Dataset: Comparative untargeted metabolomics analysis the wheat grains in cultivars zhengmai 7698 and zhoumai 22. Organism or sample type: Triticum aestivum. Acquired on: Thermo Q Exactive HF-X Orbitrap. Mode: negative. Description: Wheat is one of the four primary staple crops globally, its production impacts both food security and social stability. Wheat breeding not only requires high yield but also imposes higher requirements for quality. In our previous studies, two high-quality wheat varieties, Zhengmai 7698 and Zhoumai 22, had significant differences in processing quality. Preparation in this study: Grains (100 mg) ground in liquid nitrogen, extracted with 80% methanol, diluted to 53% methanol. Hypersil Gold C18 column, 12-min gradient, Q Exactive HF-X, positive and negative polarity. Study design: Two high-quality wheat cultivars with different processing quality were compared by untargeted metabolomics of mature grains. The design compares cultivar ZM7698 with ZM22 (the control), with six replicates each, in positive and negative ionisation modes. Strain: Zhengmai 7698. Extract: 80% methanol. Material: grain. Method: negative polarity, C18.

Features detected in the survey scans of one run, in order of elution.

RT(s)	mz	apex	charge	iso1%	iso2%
78	636.0808	1.6e6	-	-	-
78	189.9881	1.6e6	-	-	-
78	515.8671	1.5e6	-	-	-
78	258.0383	1.4e6	-	-	-
78	194.0664	1.4e6	-	-	-
78	157.8620	1.4e6	-	-	-
78	378.9973	1.4e6	-	-	-
78	127.0501	1.3e6	-	-	-
78	575.0181	1.3e6	-	-	-
78	320.9711	1.2e6	-	-	-
78	134.9422	1.2e6	-	-	-
78	203.7985	1.1e6	-	-	-
78	326.9890	1.1e6	-	-	-
78	548.0796	1.0e6	-	-	-
78	271.1035	8.2e6	1	10	-
78	193.8149	6.4e6	-	-	-
78	231.0271	5.8e6	-	-	-
78	219.9779	5.4e6	-	-	-
78	283.0669	5.2e6	-	-	-
78	708.1215	4.6e6	-	-	-
78	300.0488	4.3e6	-	-	-
78	389.1326	4.1e6	-	-	-
78	366.0045	3.5e6	-	-	-
78	184.0010	3.2e6	-	-	-
78	257.9342	3.1e6	-	-	-
78	279.0663	3.1e6	-	-	-
78	710.1191	3.0e6	-	-	-
78	280.0355	2.7e6	-	-	-
78	269.0879	2.7e6	-	-	-
78	243.0273	2.6e6	-	-	-
78	232.9021	2.6e6	-	-	-
78	368.0017	2.5e6	-	-	-
78	213.0165	2.2e6	-	-	-
78	273.0380	2.0e6	-	-	-
78	122.9840	1.6e6	-	-	-
78	268.9833	1.4e6	-	-	-
78	140.0107	1.4e6	-	-	-
78	249.0557	1.4e6	-	-	-
78	176.9352	1.4e6	-	-	-
78	316.0122	1.3e6	-	-	-
78	464.1174	1.3e6	-	-	-
78	317.0548	1.2e6	-	-	-
78	622.1515	1.1e6	-	-	-
79	171.0055	6.6e6	-	-	-
79	279.0485	5.3e6	-	-	-
79	211.0818	4.5e6	-	-	-
79	381.0982	4.5e6	-	-	-
79	124.9902	4.4e6	-	-	-
79	255.0719	4.2e6	-	-	-
79	247.0586	4.1e6	-	-	-
79	367.0648	3.3e6	-	-	-
79	228.0637	3.2e6	-	-	-
79	313.1251	2.6e6	-	-	-
79	307.1145	2.3e6	-	-	-
79	241.0115	2.0e6	-	-	-
79	260.0886	2.0e6	-	-	-
79	696.1885	1.9e6	-	-	-
79	418.1118	1.8e6	-	-	-
79	110.9840	1.3e6	-	-	-
79	259.0131	1.2e6	-	-	-
80	338.0663	7.8e6	-	-	-
80	219.0981	7.1e6	-	-	-
80	495.1120	6.2e6	1	19	-
80	175.0463	4.4e6	-	-	-
80	220.0223	4.3e6	-	-	-
80	347.1190	4.0e6	-	-	-
80	343.1243	3.6e6	-	-	-
80	118.0497	3.1e6	-	-	-
80	163.0602	2.8e6	-	-	-
80	176.0555	2.3e6	-	-	-
80	182.9960	2.2e6	-	-	-
80	325.0772	1.7e6	-	-	-
80	102.0547	1.6e6	-	-	-
80	562.1462	1.6e6	-	-	-
80	243.0766	1.5e6	-	-	-
80	615.0678	8.1e6	-	-	-
80	271.0492	7.5e6	-	-	-
80	228.0543	7.1e6	-	-	-
80	154.0444	4.6e6	-	-	-
80	494.1648	3.1e6	-	-	-
80	138.9695	2.0e6	-	-	-
80	558.1681	1.6e6	-	-	-
80	179.0189	1.5e6	-	-	-
80	722.1992	7.2e6	-	-	-
80	656.2169	6.4e6	-	-	-
80	1025.2958	4.7e6	1	47	45
80	587.1593	3.7e6	-	-	-
80	114.0297	3.5e6	-	-	-
80	517.1630	3.3e6	-	-	-
80	644.2175	3.2e6	-	-	-
80	349.0904	3.1e6	-	-	-
80	256.0590	3.0e6	-	-	-
80	556.1647	3.0e6	-	-	-
80	453.1013	2.8e6	-	-	-
80	407.0955	2.7e6	-	-	-
80	657.1647	2.7e6	-	-	-
80	190.0713	1.4e6	-	-	-
81	537.1677	8.3e6	-	-	-
81	998.3326	6.2e6	-	-	-
81	499.1526	5.5e6	-	-	-
81	1160.3856	4.9e6	1	48	-
81	699.2199	4.1e6	-	-	-
81	437.0964	3.7e6	-	-	-
81	636.1979	3.7e6	-	-	-
81	581.1931	3.6e6	-	-	-
81	806.2700	3.1e6	-	-	-
81	705.1944	2.8e6	-	-	-
81	599.1490	2.8e6	-	-	-
81	749.2120	2.5e6	-	-	-
81	1000.3324	2.4e6	-	-	-
81	884.2554	2.3e6	-	-	-
81	743.2458	2.0e6	-	-	-
81	732.2274	1.9e6	-	-	-
81	589.1611	1.4e6	-	-	-
82	297.0825	6.5e6	-	-	-
82	662.1788	6.5e6	-	-	-
82	539.3779	3.5e6	-	-	-
82	379.0536	3.4e6	-	-	-
82	300.9906	2.4e6	-	-	-
82	812.2670	1.9e6	-	-	-
82	378.9486	1.9e6	-	-	-
82	379.2213	1.8e6	-	-	-
82	540.9078	1.3e6	-	-	-
83	193.0710	6.4e6	-	-	-
83	119.0333	6.3e6	-	-	-
83	541.0864	2.5e6	-	-	-
83	372.0933	2.0e6	-	-	-
83	382.0896	1.7e6	-	-	-
83	477.1474	8.2e6	1	23	-
83	539.0896	7.9e6	-	-	-
83	639.1962	7.7e6	-	-	-
83	863.2432	7.1e6	1	40	47
83	552.1848	5.5e6	1	46	-
83	539.0996	4.7e6	-	-	-
83	695.2243	4.2e6	-	-	-
83	217.0349	3.5e6	-	-	-
83	486.1468	3.3e6	-	-	-
83	567.1607	2.7e6	-	-	-
83	377.1470	2.7e6	-	-	-
83	851.2274	2.6e6	-	-	-
83	648.2467	2.2e6	-	-	-
83	545.2197	2.1e6	-	-	-
83	279.0388	2.0e6	-	-	-
83	398.1302	1.7e6	-	-	-
83	274.1045	1.6e6	-	-	-
83	255.0543	1.5e6	-	-	-
83	311.0984	1.5e6	-	-	-
83	831.2618	1.3e6	-	-	-
83	741.2290	1.1e6	-	-	-
83	623.2037	8.1e6	1	39	-
83	327.0930	7.6e6	-	-	-
83	521.1720	7.2e6	-	-	-
83	1205.3587	6.9e6	-	-	-
83	619.1729	6.6e6	-	-	-
83	672.2071	6.0e6	-	-	-
83	221.4711	5.9e6	-	-	-
83	447.1359	5.7e6	-	-	-
83	113.0230	5.4e6	-	-	-
83	204.0871	4.9e6	-	-	-
83	221.0298	4.8e6	-	-	-
83	491.1617	4.6e6	-	-	-
83	1207.3588	4.3e6	1	43	-
83	235.0455	3.9e6	-	-	-
83	1011.3409	3.7e6	-	-	-
83	578.1942	3.4e6	-	-	-
83	188.0557	3.1e6	-	-	-
83	664.1764	3.0e6	-	-	-
83	144.0291	2.9e6	-	-	-
83	189.0873	2.8e6	-	-	-
83	163.0238	2.7e6	-	-	-
83	371.1192	2.7e6	-	-	-
83	519.1562	2.4e6	-	-	-
83	325.1140	2.3e6	-	-	-
83	152.9853	2.2e6	-	-	-
83	499.1708	2.1e6	-	-	-
83	489.1460	2.0e6	-	-	-
83	203.0191	2.0e6	-	-	-
83	1215.3866	2.0e6	-	-	-
83	166.0169	1.9e6	-	-	-
83	223.0517	1.9e6	-	-	-
83	134.7843	1.8e6	-	-	-
83	254.0781	1.8e6	-	-	-
83	112.1489	1.8e6	-	-	-
83	116.0341	1.5e6	-	-	-
84	503.3708	6.7e6	-	-	-
84	873.2729	6.3e6	1	56	-
84	933.2938	5.6e6	1	41	-
84	648.1986	5.2e6	-	-	-
84	595.1879	5.1e6	-	-	-
84	603.1446	4.4e6	-	-	-
84	549.4070	4.1e6	-	-	-
84	145.0132	4.1e6	-	-	-
84	827.1979	3.3e6	-	-	-
84	125.0232	3.1e6	-	-	-
84	180.0586	2.6e6	-	-	-
84	707.2726	2.5e6	-	-	-
84	615.1522	2.4e6	-	-	-
84	300.9939	2.3e6	-	-	-
84	175.0239	2.2e6	-	-	-
84	411.0601	2.2e6	-	-	-
